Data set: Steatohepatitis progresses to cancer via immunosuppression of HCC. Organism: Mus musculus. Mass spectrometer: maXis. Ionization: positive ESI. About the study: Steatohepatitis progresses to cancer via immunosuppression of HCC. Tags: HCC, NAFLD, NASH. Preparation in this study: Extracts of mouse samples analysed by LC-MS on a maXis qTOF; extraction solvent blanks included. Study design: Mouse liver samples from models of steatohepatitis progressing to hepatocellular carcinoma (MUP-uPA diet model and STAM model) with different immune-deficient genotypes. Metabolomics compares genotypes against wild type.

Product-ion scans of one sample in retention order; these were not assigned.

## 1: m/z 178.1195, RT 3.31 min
strong (>30%): 178.1183
medium (5-30%): 100.9792 128.0572 130.9974 134.0974 149.0103 152.0200 164.0939 169.0543 169.9607

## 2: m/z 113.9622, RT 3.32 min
strong (>30%): 113.9616
medium (5-30%): 81.9951 84.0136 90.9464 97.9657 100.9281 100.9428

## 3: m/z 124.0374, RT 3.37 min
strong (>30%): 124.0374
medium (5-30%): 86.0610 113.9614
weak (<5%): 84.9579 110.9478

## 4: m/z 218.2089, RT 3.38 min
strong (>30%): 218.2115
medium (5-30%): 84.0795 131.0005 140.0763 173.9762 187.0844 193.0199 201.2022 206.0798 208.1136

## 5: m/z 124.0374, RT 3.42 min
strong (>30%): 124.0375
weak (<5%): 99.9442 108.9549

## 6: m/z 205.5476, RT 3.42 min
strong (>30%): 194.0415 203.0443
medium (5-30%): 75.0253 103.0226 147.0139 173.0064 180.0443 183.0497 185.0364 187.0941

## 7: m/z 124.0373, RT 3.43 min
strong (>30%): 124.0373
medium (5-30%): 92.0038 96.0413
weak (<5%): 80.0490 113.9640

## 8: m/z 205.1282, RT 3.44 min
strong (>30%): 205.1279
medium (5-30%): 81.0673 102.9117 139.0124 155.0440 169.0661 172.0418 178.1190 180.0433 183.0169

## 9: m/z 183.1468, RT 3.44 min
strong (>30%): 156.1369 183.1476
medium (5-30%): 141.9590 159.9660
weak (<5%): 97.9671 114.9551 150.0435 157.1330 162.0074 176.9748

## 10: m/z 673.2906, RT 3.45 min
strong (>30%): 343.1653 344.1724 673.2822
medium (5-30%): 180.0950 279.1605 345.1783 469.2707 470.2607 548.2043 549.2122

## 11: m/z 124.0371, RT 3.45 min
strong (>30%): 124.0385
medium (5-30%): 81.0683 113.9609 115.9594

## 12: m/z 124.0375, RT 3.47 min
strong (>30%): 124.0347
medium (5-30%): 80.0485 86.9466
weak (<5%): 84.9586

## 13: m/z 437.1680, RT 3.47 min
strong (>30%): 136.0759 378.0964 420.1400 435.2141 437.1652
medium (5-30%): 104.0502 250.0595 293.1826 379.0926 421.2315

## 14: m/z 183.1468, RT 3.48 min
strong (>30%): 97.9679 141.9584 156.1363 159.9666 183.1448
medium (5-30%): 113.9610 120.9184 123.0804 157.1360 164.0666

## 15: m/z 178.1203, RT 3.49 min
strong (>30%): 178.1213
medium (5-30%): 82.0259 101.0909 119.0433 132.0000 137.9583 149.0110

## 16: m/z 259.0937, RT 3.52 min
strong (>30%): 139.0372 259.0913
medium (5-30%): 107.0463 140.0405 173.0105 184.9872 195.0124 221.1577 231.0535 235.1414

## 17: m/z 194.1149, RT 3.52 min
strong (>30%): 194.1129
medium (5-30%): 82.0634 120.0875 135.0436 152.9330 171.9909 172.9718 175.1145 178.0435 192.1229

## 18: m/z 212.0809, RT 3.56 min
strong (>30%): 212.0807
medium (5-30%): 148.0762 187.0058 205.0137
weak (<5%): 89.0613 147.0660 156.0641 186.0269 189.9755 203.0730

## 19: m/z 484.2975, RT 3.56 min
strong (>30%): 484.3032
medium (5-30%): 125.1292 163.1092 367.1374 423.1524 438.2880 482.2096 482.2799
weak (<5%): 219.1487 329.1031

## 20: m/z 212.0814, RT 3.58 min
strong (>30%): 212.0813
medium (5-30%): 149.0645 158.9745 165.1292 175.0819 176.0708 187.0022 195.1368 204.0296 205.0173

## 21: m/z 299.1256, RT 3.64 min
strong (>30%): 107.0484 133.0628 281.1174 299.1285
medium (5-30%): 131.0560 205.0873 233.0956 253.1234 264.7755 282.1151

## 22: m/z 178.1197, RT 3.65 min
strong (>30%): 178.1187
medium (5-30%): 119.0441 131.0036 134.0300 136.9201 146.0617 149.0121

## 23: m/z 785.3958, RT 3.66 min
strong (>30%): 785.4016
medium (5-30%): 132.0826 213.1194 260.1414 288.1402 387.2048 399.2014 573.2845 783.3128 783.6171

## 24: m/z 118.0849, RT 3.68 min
strong (>30%): 118.0855
medium (5-30%): 117.0719 117.1013 117.9560 118.0568

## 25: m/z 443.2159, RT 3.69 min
strong (>30%): 177.0522 267.1698 443.2188
medium (5-30%): 116.0680 145.0266 195.0689 397.0283 441.1735 441.2321 441.2684

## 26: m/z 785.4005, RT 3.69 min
strong (>30%): 213.1208 387.2080 542.2162 573.2781 785.4043
medium (5-30%): 133.0842 207.0846 367.2036 545.2930 581.2963

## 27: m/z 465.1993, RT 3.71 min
strong (>30%): 150.0549 465.1987
medium (5-30%): 107.0882 110.0679 156.0747 211.0751 344.1695 462.2279 462.2847 463.2510

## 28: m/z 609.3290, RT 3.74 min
strong (>30%): 359.1584 466.2315 467.2376 468.2450 591.3156 592.3179 607.3079 609.3281
medium (5-30%): 344.1700 464.2187

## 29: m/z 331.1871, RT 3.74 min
strong (>30%): 147.0788
medium (5-30%): 151.1121 184.0951 217.0398 234.1492 247.0425 259.0822 280.2143 313.0239 313.1767

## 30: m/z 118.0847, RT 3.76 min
strong (>30%): 118.0866
medium (5-30%): 98.9739 100.9746 104.0208

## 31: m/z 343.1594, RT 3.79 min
strong (>30%): 343.1635
medium (5-30%): 149.1310 216.0832 247.2376 261.0919 279.1497 290.1663 332.1050 333.1555 337.0983

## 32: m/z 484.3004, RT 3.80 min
strong (>30%): 484.3012
medium (5-30%): 156.0727 271.1347 299.2016 301.1031 301.1708 360.1388 438.2915 481.2866 482.2995

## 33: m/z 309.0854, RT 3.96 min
strong (>30%): 95.0877 205.0797 263.0809 309.0872
medium (5-30%): 153.1422 206.0841 207.0869 263.2375 265.0779 273.1398

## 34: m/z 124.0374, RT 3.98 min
strong (>30%): 124.0385
medium (5-30%): 113.9657
weak (<5%): 80.0483 117.9565

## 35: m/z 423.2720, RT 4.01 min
strong (>30%): 305.2234 323.2370 351.2273 369.2410 387.2472 405.2616 423.2737
medium (5-30%): 333.2187 341.2488 406.2691

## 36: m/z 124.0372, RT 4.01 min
strong (>30%): 124.0371
medium (5-30%): 115.0269
weak (<5%): 83.0135 84.9585 89.0078 113.9642

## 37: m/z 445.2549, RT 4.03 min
strong (>30%): 150.0922 443.2439 445.2565
medium (5-30%): 95.0858 232.1205 244.1371 278.1263 380.1350 385.0409 402.2247

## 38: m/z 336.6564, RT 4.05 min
strong (>30%): 325.1450
medium (5-30%): 136.0763 165.1242 211.1090 237.1678 266.1223 290.1335 305.2021 321.0862 327.1488

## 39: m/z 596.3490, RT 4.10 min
strong (>30%): 343.1638 344.1693 345.1759 470.2635 593.3279 594.3335 596.3495
medium (5-30%): 285.1567 346.1801 468.2485

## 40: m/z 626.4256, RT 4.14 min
strong (>30%): 626.4208
medium (5-30%): 185.1275 199.1792 228.1745 298.2139 513.3345 608.4149
weak (<5%): 133.0827 311.2074 329.2108

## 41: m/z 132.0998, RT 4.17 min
strong (>30%): 86.0962 132.1011
medium (5-30%): 93.0203 104.0096 112.9891 122.0187 126.9220

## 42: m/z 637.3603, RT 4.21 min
strong (>30%): 466.2311 467.2376 591.3199 592.3124 637.3635
medium (5-30%): 263.1476 344.1761 424.6567 468.2338 635.3143

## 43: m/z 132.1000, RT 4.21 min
strong (>30%): 86.0955 132.1027
medium (5-30%): 115.0738 130.0240

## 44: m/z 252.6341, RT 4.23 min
strong (>30%): 214.1106 232.1196 241.1255 250.1310 251.1249
medium (5-30%): 157.0143 177.0900 205.1069 222.0995 223.1124

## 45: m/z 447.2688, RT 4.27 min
strong (>30%): 447.2710
medium (5-30%): 195.0892 195.8778 211.1460 293.2087 329.1087 428.2599 438.7530 445.2351 445.2549

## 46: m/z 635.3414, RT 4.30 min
strong (>30%): 387.1918 511.2639 589.3031 635.3499
medium (5-30%): 388.1935 464.2170 466.2381 510.2472 590.3004 632.3437

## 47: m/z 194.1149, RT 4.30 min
strong (>30%): 194.1148
medium (5-30%): 80.9442 116.0655 120.0800 127.0531 131.0045 135.0405 164.9903 172.9677 177.0058

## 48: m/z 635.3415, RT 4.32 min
strong (>30%): 387.1889 511.2673 589.3093 635.3434
medium (5-30%): 346.1896 358.1568 388.1881 464.2070 592.3620 633.8326

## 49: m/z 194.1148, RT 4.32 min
strong (>30%): 194.1172
medium (5-30%): 98.9737 135.0186 135.0479 138.0582 148.9849 165.0889 170.9765 173.0628 184.0473

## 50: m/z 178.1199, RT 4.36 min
strong (>30%): 178.1202
medium (5-30%): 119.0460 133.0746 136.0850
weak (<5%): 132.0008

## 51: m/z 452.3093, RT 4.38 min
strong (>30%): 452.3106
medium (5-30%): 176.0013 211.1397 221.0714 227.1132 283.1533 359.1166 391.1357 407.3034 450.2532

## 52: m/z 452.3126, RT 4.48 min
strong (>30%): 452.3111
medium (5-30%): 81.0700 156.0766 177.0538 311.1237 397.3187 429.2169 440.7216 441.2265 450.2814

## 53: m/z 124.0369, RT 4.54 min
strong (>30%): 124.0392
weak (<5%): 91.9488 113.9635

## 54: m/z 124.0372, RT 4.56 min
strong (>30%): 124.0382
medium (5-30%): 113.9635
weak (<5%): 80.0469 84.9542

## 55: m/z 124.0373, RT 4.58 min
strong (>30%): 124.0385
medium (5-30%): 113.9608
weak (<5%): 83.0612

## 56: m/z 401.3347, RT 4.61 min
strong (>30%): 401.3373
medium (5-30%): 146.0970 173.0969 220.0783 245.1358 356.2763 366.3074 367.3130 381.3452 383.3283

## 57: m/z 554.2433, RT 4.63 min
strong (>30%): 554.2461
medium (5-30%): 207.0961 461.2192 500.2117 536.2307 537.2386 538.2788 551.2516 551.3536 552.3076

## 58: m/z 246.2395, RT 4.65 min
strong (>30%): 246.2381
medium (5-30%): 91.0565 98.9821 126.0295 161.0161 169.1320 175.0060 178.9937 194.0766 205.0869

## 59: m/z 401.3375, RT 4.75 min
strong (>30%): 401.3370
medium (5-30%): 133.0630 239.1637 252.9922 312.0159 366.2851 383.3202 384.2798 384.3189 399.2638

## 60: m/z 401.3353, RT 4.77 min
strong (>30%): 401.3379
medium (5-30%): 130.0851 198.1381 325.1385 348.2904 354.1884 365.3150 382.2270 383.2972 399.1626

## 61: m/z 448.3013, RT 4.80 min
strong (>30%): 448.3032
medium (5-30%): 209.1262 368.2542
weak (<5%): 121.0892 159.1122 190.1134 199.1003 429.2922 430.2903 446.2572

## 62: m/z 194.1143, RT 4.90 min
strong (>30%): 194.1153
medium (5-30%): 107.0850 121.0337 132.0498 148.0632 154.0952 164.9799 165.9895 170.9447 185.1037

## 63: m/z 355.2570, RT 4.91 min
strong (>30%): 353.2287
medium (5-30%): 100.8853 145.0960 234.1342 240.1429 264.1339 273.1062 287.1555 319.1747 339.1060

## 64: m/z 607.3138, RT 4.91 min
strong (>30%): 271.1402 464.2181 465.2270 589.3051 605.3733 607.3159
medium (5-30%): 299.1304 346.1879 569.2487 590.3068

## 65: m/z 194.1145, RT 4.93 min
strong (>30%): 194.1151
medium (5-30%): 133.0855 135.0431 135.1171 153.9769 167.0782 174.9780 176.0560 185.0238 186.9657

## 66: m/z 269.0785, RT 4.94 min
strong (>30%): 269.0780
medium (5-30%): 112.0270 114.0618 149.0086 159.0385 197.0656 209.1390 213.0882 233.0467 238.1050

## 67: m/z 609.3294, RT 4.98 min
strong (>30%): 148.0727 166.0832 291.1700 293.1824 607.3392 609.3327
medium (5-30%): 116.0682 294.1850 481.2124 607.2966

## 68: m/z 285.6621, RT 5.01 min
strong (>30%): 215.1169 224.1224 233.1276 242.1339 251.1390 260.1421 272.1571
medium (5-30%): 81.0685 190.0934 193.1219

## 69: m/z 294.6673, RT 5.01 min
strong (>30%): 85.0668 113.9613 205.0921 223.1034 235.1130 241.1152
medium (5-30%): 151.1117 214.1047 224.1001 232.1068

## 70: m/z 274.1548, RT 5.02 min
strong (>30%): 200.0928 215.1192 224.0836 224.1172 232.1116 233.1317 254.1402 263.1471 269.1137 272.1505

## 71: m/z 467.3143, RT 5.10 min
strong (>30%): 467.3150
medium (5-30%): 119.0844 149.1280 159.1167 173.1333 215.1802 243.2095 251.1272 291.1430 401.2565

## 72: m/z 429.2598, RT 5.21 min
strong (>30%): 429.2607
medium (5-30%): 173.1353 310.8863 326.1681 373.2642 396.2498 413.2586 413.3070 427.2416 427.2911

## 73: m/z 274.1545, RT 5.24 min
strong (>30%): 95.0835 154.9902 224.1251 233.1310 251.1366 260.1420 263.1532 271.1219 272.1491 274.1569

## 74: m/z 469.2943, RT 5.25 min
strong (>30%): 429.2295 437.2739 446.2779 446.7798 447.2408
medium (5-30%): 355.2580 437.7794 448.2442 448.7807 457.7846

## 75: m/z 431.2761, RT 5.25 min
strong (>30%): 431.2781
medium (5-30%): 189.1141 303.1458 317.1797 355.2586 371.2620 373.2719 413.3064 429.2282 429.2599

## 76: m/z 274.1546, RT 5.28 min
strong (>30%): 131.9704 215.1212 224.1254 233.1277 242.1328 260.1396 263.1559 272.1394
medium (5-30%): 113.9637 170.0634

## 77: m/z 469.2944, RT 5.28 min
strong (>30%): 429.2255 437.2739 446.2743 446.7826 447.2396
medium (5-30%): 355.2578 431.2787 437.7786 448.2486 467.3220

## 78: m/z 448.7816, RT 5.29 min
strong (>30%): 189.1529 429.2260 437.2754 446.2758 447.2354
medium (5-30%): 129.0671 355.2785 373.2714 411.1964 436.2621

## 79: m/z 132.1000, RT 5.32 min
strong (>30%): 86.0958 132.1006
medium (5-30%): 78.9991 88.0030 88.0135 112.9888 118.0507 123.0178

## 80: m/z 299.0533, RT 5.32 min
strong (>30%): 299.0555
medium (5-30%): 109.1019 110.0653 119.0874 213.0540 214.0564 225.0524 249.0680 258.2486 297.2370

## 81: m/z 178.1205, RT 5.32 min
strong (>30%): 178.1189
medium (5-30%): 98.9700 112.0994 116.9852 119.0471 130.9981 149.0077 155.0201 156.0571 167.0233

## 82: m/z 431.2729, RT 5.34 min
strong (>30%): 431.2780
medium (5-30%): 121.0987 175.1442 194.0585 233.1867 295.2349 326.7001 413.1804 429.3100 429.3506

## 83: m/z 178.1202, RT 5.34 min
strong (>30%): 178.1193
medium (5-30%): 98.9682 119.0483 126.0959 131.0003 137.0201 148.0000 167.0225 176.0799

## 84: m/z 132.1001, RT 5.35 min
strong (>30%): 86.0955 132.1006
medium (5-30%): 87.0964 99.0022 102.9958 118.9961 119.0304
weak (<5%): 129.0278

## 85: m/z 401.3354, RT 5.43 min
strong (>30%): 336.2928 365.3172 383.3279 384.3278 401.3339
medium (5-30%): 208.1028 226.2114 382.3015 383.2550 384.1828

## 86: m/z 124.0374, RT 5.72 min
strong (>30%): 124.0377
medium (5-30%): 80.0471 84.9564 90.9467
weak (<5%): 96.0362

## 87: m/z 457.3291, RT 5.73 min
strong (>30%): 189.1613 291.1936 439.3180 457.3303
medium (5-30%): 187.1453 193.1563 201.1609 203.1772 421.3071 427.3183

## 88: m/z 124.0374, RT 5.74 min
strong (>30%): 124.0363
weak (<5%): 82.0668 83.0636 113.9639 119.0259 121.0285 122.0122

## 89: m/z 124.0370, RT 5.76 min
strong (>30%): 124.0379
weak (<5%): 78.0320 113.9587

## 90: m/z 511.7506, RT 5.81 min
strong (>30%): 500.2457 500.7432
medium (5-30%): 279.0393 280.0428 429.2199 453.3418 465.2563 481.0875 491.2391 501.2531

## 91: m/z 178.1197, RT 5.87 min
strong (>30%): 178.1193
medium (5-30%): 119.0485 130.9998 131.0754 147.0815 149.0110 158.9941
weak (<5%): 148.9798 162.0796

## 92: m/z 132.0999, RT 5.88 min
strong (>30%): 86.0955 132.1004
medium (5-30%): 90.9466 112.0308 112.9885

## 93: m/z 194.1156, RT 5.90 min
strong (>30%): 194.1132
medium (5-30%): 133.0907 133.9673 135.0018 135.0414 135.0796 135.1057 153.9640 173.0079 192.1273

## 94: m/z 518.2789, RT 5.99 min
strong (>30%): 413.2341 431.2451 449.2576 467.2645 495.2610 515.3573
medium (5-30%): 493.2403 496.2663 515.3112 516.3702

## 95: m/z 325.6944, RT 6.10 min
strong (>30%): 283.1162 314.1841
medium (5-30%): 95.0829 109.0993 122.0254 130.9974 149.1314 167.0226 253.1428 283.1433

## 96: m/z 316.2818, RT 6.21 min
strong (>30%): 253.1923 265.1457 279.2296 316.2774
medium (5-30%): 131.0802 214.1075 244.1145 247.1339 252.1295 256.1321

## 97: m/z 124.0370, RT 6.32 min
strong (>30%): 124.0367
medium (5-30%): 104.0335
weak (<5%): 77.0030 80.0487 113.9621

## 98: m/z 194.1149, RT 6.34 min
strong (>30%): 194.1156
medium (5-30%): 83.9303 89.0602 111.1137 128.9868 135.0419 167.0637 167.1436 170.9279 174.9752

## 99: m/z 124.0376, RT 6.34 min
strong (>30%): 124.0376
weak (<5%): 79.0585 88.0215 110.0118 113.0082 115.9649

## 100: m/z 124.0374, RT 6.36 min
strong (>30%): 124.0382
medium (5-30%): 80.0503
weak (<5%): 84.9535
